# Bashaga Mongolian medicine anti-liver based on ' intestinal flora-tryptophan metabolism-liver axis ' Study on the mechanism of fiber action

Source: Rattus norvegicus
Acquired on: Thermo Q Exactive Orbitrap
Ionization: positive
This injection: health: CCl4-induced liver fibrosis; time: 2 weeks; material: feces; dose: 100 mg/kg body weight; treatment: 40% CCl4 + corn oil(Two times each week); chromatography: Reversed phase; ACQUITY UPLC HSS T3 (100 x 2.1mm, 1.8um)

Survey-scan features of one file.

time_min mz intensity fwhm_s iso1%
2.87 209.1285 4.4e6 8 12
2.87 144.0657 3.5e6 8 -
2.87 261.1446 3.2e6 8 -
2.87 230.1137 3.1e6 10 -
2.87 166.0501 3.0e6 8 -
2.87 152.0568 2.6e6 10 -
2.90 150.0915 6.7e6 8 -
2.90 127.0505 5.7e6 15 -
2.90 210.1126 2.9e6 19 9
2.94 174.1491 4.8e6 8 -
2.97 167.0565 9.7e6 8 6
3.01 120.0811 3.6e7 11 8
3.01 166.0865 3.4e7 11 10
3.01 158.0814 2.0e7 8 -
3.01 226.1075 1.0e7 8 10
3.04 220.1181 1.5e7 11 9
3.04 223.1442 5.8e6 11 13
3.04 346.1650 3.6e6 9 -
3.08 113.9641 3.6e7 92 2
3.08 229.1548 5.9e6 13 13
3.08 128.1437 3.1e6 9 -
3.11 271.1653 1.2e7 9 12
3.11 295.1654 9.5e6 11 16
3.11 231.1705 4.1e6 11 11
3.11 255.1340 3.2e6 15 -
3.15 162.0551 7.1e6 9 -
3.15 208.0606 5.1e6 9 -
3.15 240.1231 2.8e6 9 -
3.18 188.0708 6.2e6 9 -
3.18 325.1759 5.8e6 11 18
3.22 197.1287 3.4e6 11 -
3.26 110.0205 2.7e7 51 -
3.26 182.9854 1.3e7 40 4
3.29 154.9904 5.0e7 34 4
3.29 144.0810 6.7e6 9 10
3.29 169.9775 4.2e6 49 -
3.29 388.2543 4.1e6 6 -
3.29 330.1198 3.8e6 9 -
3.29 152.9951 3.1e6 34 -
3.33 258.2066 1.2e7 6 15
